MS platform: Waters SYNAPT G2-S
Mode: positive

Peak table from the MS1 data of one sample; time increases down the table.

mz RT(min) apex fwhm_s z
755.461 15.22 1.7e3 26 -
698.253 15.22 1.6e3 65 3
791.584 15.22 1.6e3 76 -
776.559 15.30 1.5e3 34 -
783.245 15.30 1.5e3 39 -
776.582 15.30 1.3e3 16 -
758.218 15.30 1.3e3 30 -
781.466 15.30 1.2e3 35 -
782.881 15.30 1.2e3 17 -
782.348 15.30 1.1e3 33 -
825.507 15.36 1.6e3 35 -
231.251 15.36 1.2e3 21 -
788.544 15.42 1.6e3 38 -
836.554 15.51 1.5e3 22 -
781.996 15.51 1.3e3 51 -
581.307 15.51 1.3e3 22 -
781.970 15.51 9.7e2 35 -
671.496 15.57 1.7e3 17 -
563.295 15.57 1.2e3 22 -
155.011 15.65 1.7e3 17 -
194.117 15.65 1.3e3 22 -
103.956 15.79 1.7e3 204 -
348.070 16.28 1.4e3 33 -
136.062 16.28 1.3e3 20 -
363.789 16.28 1.0e3 32 -
317.819 16.28 9.2e2 53 -
408.787 16.28 8.4e2 40 -
347.817 16.34 1.6e3 36 -
173.870 16.34 1.5e3 32 -
296.841 16.34 8.8e2 20 -
236.939 16.34 8.7e2 20 -
219.860 16.34 6.5e2 23 -
330.849 16.34 6.1e2 28 -
363.820 16.34 6.1e2 48 -
149.907 16.40 1.4e3 32 -
150.915 16.40 1.2e3 28 -
392.812 16.40 1.1e3 25 -
247.894 16.40 8.2e2 28 -
290.854 16.40 7.5e2 31 -
192.930 16.40 6.9e2 16 -
302.817 16.40 6.5e2 28 -
429.239 16.40 6.2e2 95 -
386.801 16.40 5.9e2 25 -
227.884 16.40 5.9e2 25 -
188.938 16.40 5.7e2 20 -
373.816 16.40 5.0e2 48 -
251.868 16.40 4.8e2 25 -
275.888 16.48 1.5e3 48 -
172.862 16.48 1.3e3 40 -
245.894 16.48 1.1e3 20 -
334.822 16.48 9.0e2 92 -
297.836 16.48 8.9e2 28 -
192.949 16.48 8.4e2 28 -
331.844 16.48 8.0e2 68 -
414.268 16.48 8.0e2 45 2
369.837 16.48 6.0e2 23 -
395.797 16.48 5.9e2 28 -
353.833 16.48 5.7e2 35 -
260.887 16.48 5.7e2 28 -
355.806 16.48 5.5e2 21 -
417.778 16.48 4.5e2 56 -
407.784 16.48 4.3e2 31 -
454.791 16.48 3.7e2 44 -
392.816 16.53 1.7e3 36 -
234.862 16.53 1.6e3 25 -
402.808 16.53 1.3e3 103 -
412.764 16.53 9.9e2 28 -
324.831 16.53 8.0e2 64 -
239.876 16.53 7.8e2 48 -
235.873 16.53 7.6e2 25 -
411.757 16.53 7.4e2 51 -
434.745 16.53 6.6e2 40 1
484.727 16.53 6.2e2 36 -
368.837 16.53 5.9e2 43 -
303.883 16.53 5.6e2 16 -
323.831 16.53 5.0e2 99 -
302.078 16.53 4.8e2 59 -
424.788 16.53 4.6e2 52 -
361.817 16.53 4.2e2 40 -
334.789 16.53 4.1e2 67 -
496.718 16.53 3.4e2 28 -
414.841 16.53 3.2e2 36 -
432.804 16.53 3.0e2 36 -
266.915 16.53 2.8e2 44 -
174.877 16.53 2.6e2 25 -
290.859 16.61 1.2e3 49 -
324.833 16.61 9.7e2 35 -
309.856 16.61 5.7e2 40 -
457.769 16.61 4.4e2 103 -
398.834 16.61 4.4e2 76 -
305.868 16.61 4.3e2 28 -
281.100 16.61 3.4e2 87 -
468.756 16.61 3.4e2 36 -
319.817 16.61 3.2e2 72 -
435.785 16.61 2.9e2 31 -
348.886 16.67 1.1e3 68 -
347.851 16.67 9.3e2 56 -
267.876 16.67 8.7e2 84 -
325.837 16.67 6.1e2 104 -
305.864 16.67 5.9e2 68 -
368.831 16.67 5.6e2 56 -
479.743 16.67 5.0e2 77 -
309.937 16.67 4.9e2 48 -
408.855 16.67 4.5e2 36 -
297.875 16.67 4.0e2 41 -
375.812 16.67 3.8e2 172 -
401.777 16.67 3.5e2 44 -
427.766 16.67 3.1e2 44 -
381.827 16.67 2.8e2 41 -
418.878 16.67 2.4e2 20 -
341.841 16.67 2.4e2 25 -
503.768 16.67 2.3e2 36 -
323.836 16.67 2.1e2 25 -
367.826 16.75 1.3e3 56 -
399.801 16.75 9.6e2 131 -
453.784 16.75 7.5e2 64 -
418.773 16.75 7.0e2 59 -
425.791 16.75 6.1e2 36 -
357.808 16.75 5.2e2 53 -
554.746 16.75 4.5e2 80 -
331.840 16.75 4.5e2 16 -
437.821 16.75 4.4e2 80 -
393.822 16.75 3.7e2 40 -
460.803 16.75 3.6e2 40 -
335.826 16.75 3.5e2 33 -
441.788 16.75 3.4e2 33 -
489.738 16.75 2.9e2 131 -
383.845 16.75 2.2e2 59 -
322.833 16.75 1.9e2 28 -
407.821 16.81 1.0e3 136 -
308.872 16.81 9.8e2 48 -
337.861 16.81 7.1e2 56 -
385.805 16.81 6.9e2 51 -
403.814 16.81 5.7e2 40 -
401.808 16.81 5.0e2 100 -
281.863 16.81 4.9e2 44 -
447.774 16.81 4.8e2 72 -
434.781 16.81 4.6e2 64 -
492.778 16.81 4.0e2 69 -
386.836 16.81 4.0e2 103 -
391.814 16.81 4.0e2 31 -
352.831 16.81 3.8e2 152 -
470.767 16.81 3.5e2 23 -
345.848 16.81 3.2e2 40 -
387.839 16.81 3.1e2 40 -
319.858 16.81 2.6e2 25 -
427.773 16.81 2.4e2 31 -
309.865 16.86 7.5e2 51 -
552.748 16.86 6.6e2 92 -
336.861 16.86 6.1e2 56 -
394.787 16.86 4.7e2 97 -
224.911 16.86 4.4e2 49 -
367.798 16.86 4.2e2 72 -
480.783 16.86 4.0e2 40 -
389.815 16.86 3.5e2 20 -
415.801 16.86 3.4e2 33 -
412.788 16.86 2.6e2 28 -
558.721 16.86 2.5e2 35 -
385.841 16.94 1.3e3 107 -
362.929 16.94 5.1e2 24 -
462.776 16.94 4.5e2 64 -
439.789 16.94 4.3e2 33 -
403.805 16.94 3.4e2 92 -
407.780 16.94 3.2e2 43 -
351.794 16.94 3.1e2 23 -
464.781 16.94 3.0e2 198 -
424.797 16.94 2.9e2 56 -
425.830 16.94 2.8e2 100 -
448.778 16.94 2.6e2 36 -
414.803 16.94 2.5e2 31 -
354.874 16.94 2.0e2 52 -
339.833 17.00 1.1e3 120 -
357.841 17.00 1.1e3 52 -
396.791 17.00 1.0e3 72 1
262.864 17.00 7.5e2 39 -
269.910 17.00 6.8e2 64 -
289.856 17.00 6.4e2 51 -
470.796 17.00 6.1e2 21 -
360.885 17.00 5.1e2 64 -
341.835 17.00 4.9e2 79 -
269.879 17.00 4.4e2 33 -
485.763 17.00 3.4e2 31 -
365.110 17.00 2.9e2 24 -
431.850 17.00 2.4e2 59 -
488.764 17.00 1.8e2 28 -
516.731 17.00 1.7e2 35 -
369.833 17.08 1.4e3 115 -
329.845 17.08 1.1e3 136 -
501.757 17.08 4.2e2 48 -
414.273 17.08 4.1e2 51 -
408.781 17.08 3.7e2 39 -
445.804 17.08 3.7e2 24 -
309.851 17.08 3.0e2 31 -
315.846 17.08 2.9e2 31 -
283.885 17.08 2.8e2 31 -
485.794 17.08 2.7e2 64 -
541.720 17.08 2.2e2 56 -
301.846 17.13 1.0e3 76 -
375.848 17.13 8.3e2 56 -
350.892 17.13 5.5e2 120 -
